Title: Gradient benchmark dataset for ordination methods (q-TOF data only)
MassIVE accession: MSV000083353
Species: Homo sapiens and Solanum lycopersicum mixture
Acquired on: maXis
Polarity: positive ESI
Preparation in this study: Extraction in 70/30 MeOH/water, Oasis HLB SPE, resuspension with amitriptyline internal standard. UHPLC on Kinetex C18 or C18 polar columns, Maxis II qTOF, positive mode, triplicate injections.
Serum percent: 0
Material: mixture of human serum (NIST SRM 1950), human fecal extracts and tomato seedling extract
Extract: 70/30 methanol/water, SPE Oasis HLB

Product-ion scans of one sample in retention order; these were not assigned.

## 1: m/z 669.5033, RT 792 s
MZ: 669.508 622.029 609.495 498.276 451.240 353.286 330.239 195.098 177.129 147.118 97.066
Rel. Int.: 1.00 0.06 0.05 0.06 0.05 0.07 0.06 0.05 0.08 0.05 0.05

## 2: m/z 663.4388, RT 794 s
MZ: 661.465 661.355 608.387 607.389 552.330 551.328 497.235 496.267 496.204 495.267 440.205 439.203 383.133 349.197
Rel. Int.: 0.14 0.07 0.09 0.31 0.31 0.64 0.05 0.32 0.05 1.00 0.11 0.55 0.12 0.09

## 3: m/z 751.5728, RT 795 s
MZ: 647.422 358.278 357.279 345.165 339.261 264.139 221.155 221.072 215.172 195.065 182.053 175.145 161.134 135.116
Rel. Int.: 0.18 0.37 1.00 0.29 0.16 0.09 0.08 0.09 0.09 0.10 0.13 0.09 0.09 0.11

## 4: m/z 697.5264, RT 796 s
MZ: 697.535 695.519 695.479 415.309 414.302 401.261 397.269 339.273 324.262 323.253 321.261 301.247 266.172 216.185
Rel. Int.: 1.00 0.05 0.04 0.04 0.14 0.14 0.05 0.08 0.05 0.17 0.04 0.03 0.04 0.05

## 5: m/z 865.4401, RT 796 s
MZ: 700.522 699.541 698.539 697.537 697.437 397.275 323.251 206.145 97.063
Rel. Int.: 0.04 0.11 0.59 1.00 0.03 0.03 0.03 0.03 0.04

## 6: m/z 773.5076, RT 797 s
MZ: 773.515 771.524 733.492 520.306 519.292 496.300 495.289 381.161 243.088 243.069 184.073 183.064 181.084 99.085
Rel. Int.: 1.00 0.02 0.02 0.06 0.06 0.06 0.18 0.02 0.02 0.02 0.03 0.02 0.02 0.02

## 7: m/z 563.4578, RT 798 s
MZ: 334.247 314.279 313.274 307.226 257.248 233.189 216.182 215.181 149.130 135.117 133.101 121.099 107.083 93.069
Rel. Int.: 0.26 0.30 1.00 0.41 0.15 0.38 0.17 0.52 0.31 0.45 0.15 0.14 0.15 0.23

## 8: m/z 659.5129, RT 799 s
MZ: 659.520 657.511 607.408 599.508 551.337 495.262 439.200 360.256 359.258 357.280 335.120 323.253 135.116 109.098
Rel. Int.: 1.00 0.07 0.05 0.06 0.18 0.26 0.13 0.22 0.78 0.18 0.06 0.13 0.06 0.07

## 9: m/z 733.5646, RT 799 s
MZ: 360.293 359.293 358.283 357.278 341.282 339.270 301.222 263.199 249.180 235.164 195.137 181.121 163.151 161.130
Rel. Int.: 0.08 0.37 0.24 1.00 0.07 0.12 0.08 0.09 0.08 0.07 0.12 0.07 0.07 0.07

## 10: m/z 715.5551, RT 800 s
MZ: 360.300 359.292 358.279 357.279 341.285 249.182 221.151 215.176 196.143 195.140 177.167 163.148 149.132 135.116
Rel. Int.: 0.19 0.63 0.29 1.00 0.15 0.14 0.17 0.12 0.10 0.20 0.10 0.11 0.22 0.17

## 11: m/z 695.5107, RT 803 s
MZ: 695.520 692.508 535.296 414.310 401.267 357.274 321.243 265.141 263.243 211.102 129.047 123.118 105.069 95.091
Rel. Int.: 1.00 0.04 0.06 0.05 0.05 0.04 0.36 0.05 0.05 0.04 0.05 0.04 0.04 0.04

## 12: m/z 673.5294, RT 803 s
MZ: 377.262 358.285 357.277 339.271 311.273 299.257 281.242 247.165 215.184 193.120 147.116 141.126 137.132 135.115
Rel. Int.: 0.21 0.19 1.00 0.17 0.13 0.44 0.16 0.11 0.09 0.17 0.10 0.13 0.08 0.09

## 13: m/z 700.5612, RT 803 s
MZ: 697.514 682.574 573.490 520.509 502.501 402.276 401.262 282.268 265.266 264.269 253.277 252.265 184.073 119.087
Rel. Int.: 0.07 0.05 0.06 0.06 0.05 0.04 0.18 0.10 0.15 1.00 0.04 0.13 0.04 0.04

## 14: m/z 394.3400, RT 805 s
MZ: 361.114 324.269 323.263 322.253 279.126 134.095 125.058 97.107 81.068
Rel. Int.: 0.16 0.23 0.31 0.34 0.18 1.00 0.18 0.21 0.20

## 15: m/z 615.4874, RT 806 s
MZ: 615.494 598.492 597.486 337.271 335.259 263.237 259.208 189.162 161.132 159.118 145.101 137.135 133.100 109.099
Rel. Int.: 1.00 0.17 0.35 0.28 0.46 0.25 0.17 0.20 0.31 0.23 0.16 0.16 0.17 0.17

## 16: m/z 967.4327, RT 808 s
MZ: 801.557 800.537 800.286 799.535 799.412 521.315 519.293 123.041
Rel. Int.: 0.13 0.39 0.03 1.00 0.05 0.04 0.06 0.04

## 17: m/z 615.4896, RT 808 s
MZ: 615.497 598.483 597.482 337.276 335.255 261.220 159.117 149.131 145.099 135.115 123.116 119.085 109.098 95.083
Rel. Int.: 1.00 0.17 0.31 0.58 0.31 0.27 0.19 0.23 0.18 0.30 0.21 0.18 0.20 0.17

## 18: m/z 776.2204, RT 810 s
MZ: 429.091 372.101 371.104 360.028 359.031 357.063 356.073 355.068 299.060 297.079 285.010 281.051 225.045 223.062
Rel. Int.: 0.27 0.17 0.26 0.18 0.48 0.16 0.37 1.00 0.58 0.13 0.49 0.18 0.14 0.48

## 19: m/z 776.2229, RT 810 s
MZ: 429.089 371.103 360.028 359.028 357.068 356.071 355.069 341.019 300.063 299.061 297.082 285.009 225.042 223.063
Rel. Int.: 0.15 0.25 0.12 0.45 0.16 0.25 1.00 0.11 0.18 0.54 0.11 0.24 0.15 0.34

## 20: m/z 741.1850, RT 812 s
MZ: 415.035 360.029 359.027 355.071 344.976 301.058 300.062 299.061 285.010 281.052 239.096 225.042 167.055 149.045
Rel. Int.: 0.22 0.17 0.58 0.17 0.23 0.14 0.26 1.00 0.13 0.27 0.31 0.22 0.37 0.24

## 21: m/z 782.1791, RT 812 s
MZ: 782.189 361.025 360.026 359.027 358.066 357.069 356.070 355.068 301.064 299.061 287.010 285.012 223.065 184.072
Rel. Int.: 1.00 0.07 0.04 0.05 0.10 0.16 0.10 0.08 0.06 0.05 0.04 0.06 0.04 0.62

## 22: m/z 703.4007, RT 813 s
MZ: 703.411 701.431 700.517 689.380 672.390 671.382 645.369 593.456 498.288 497.291 483.232 228.147 184.075 175.147
Rel. Int.: 0.96 0.14 0.15 0.10 0.80 1.00 0.26 0.14 0.09 0.09 0.15 0.20 0.24 0.10

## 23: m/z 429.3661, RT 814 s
MZ: 429.371 427.306 233.150 219.143 205.121 201.122 191.105 177.090 175.112 166.093 165.091 163.110 149.098 135.079
Rel. Int.: 0.07 0.06 0.08 0.05 0.26 0.06 0.22 0.30 0.07 0.16 1.00 0.23 0.10 0.06

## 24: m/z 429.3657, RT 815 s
MZ: 429.371 219.137 205.122 201.127 191.106 187.112 177.090 175.112 166.094 165.090 163.110 149.096 137.095 135.077
Rel. Int.: 0.06 0.11 0.20 0.07 0.19 0.06 0.22 0.05 0.13 1.00 0.21 0.16 0.05 0.05

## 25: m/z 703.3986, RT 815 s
MZ: 703.409 685.396 673.386 672.391 671.380 671.242 648.350 646.356 645.370 631.317 497.285 483.215 401.267 228.148
Rel. Int.: 0.79 0.09 0.07 0.51 1.00 0.06 0.06 0.07 0.23 0.10 0.12 0.10 0.07 0.22

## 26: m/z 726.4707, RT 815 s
MZ: 687.439 686.439 685.439 648.418 626.356 625.363 608.395 599.506 570.300 569.307 552.336 513.237 496.262 495.255
Rel. Int.: 0.16 0.52 1.00 0.11 0.11 0.25 0.11 0.15 0.15 0.21 0.15 0.12 0.15 0.21

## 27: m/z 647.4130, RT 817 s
MZ: 647.422 645.538 645.467 592.360 591.358 536.305 535.297 480.242 479.230 423.166 379.283 367.111 367.082 121.102
Rel. Int.: 1.00 0.02 0.02 0.03 0.08 0.05 0.14 0.04 0.10 0.04 0.02 0.03 0.02 0.02

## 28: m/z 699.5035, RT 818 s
MZ: 697.507 671.389 597.490 575.424 573.490 418.265 417.259 401.268 315.231 313.273 293.249 185.133 183.034 179.104
Rel. Int.: 0.20 0.05 0.06 0.05 0.13 0.23 1.00 0.07 0.07 0.06 0.05 0.05 0.06 0.07

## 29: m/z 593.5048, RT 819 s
MZ: 576.502 575.494 338.284 337.270 314.275 313.274 310.312 264.232 263.236 245.226 239.236 161.132 136.118 95.085
Rel. Int.: 0.06 0.08 0.15 0.62 0.30 1.00 0.16 0.06 0.08 0.11 0.07 0.06 0.06 0.10

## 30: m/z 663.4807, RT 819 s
MZ: 608.389 607.393 591.357 576.461 552.334 551.328 535.294 497.261 496.269 495.265 440.205 439.202 421.262 383.138
Rel. Int.: 0.12 0.20 0.11 0.13 0.18 0.58 0.10 0.12 0.31 1.00 0.09 0.42 0.11 0.11
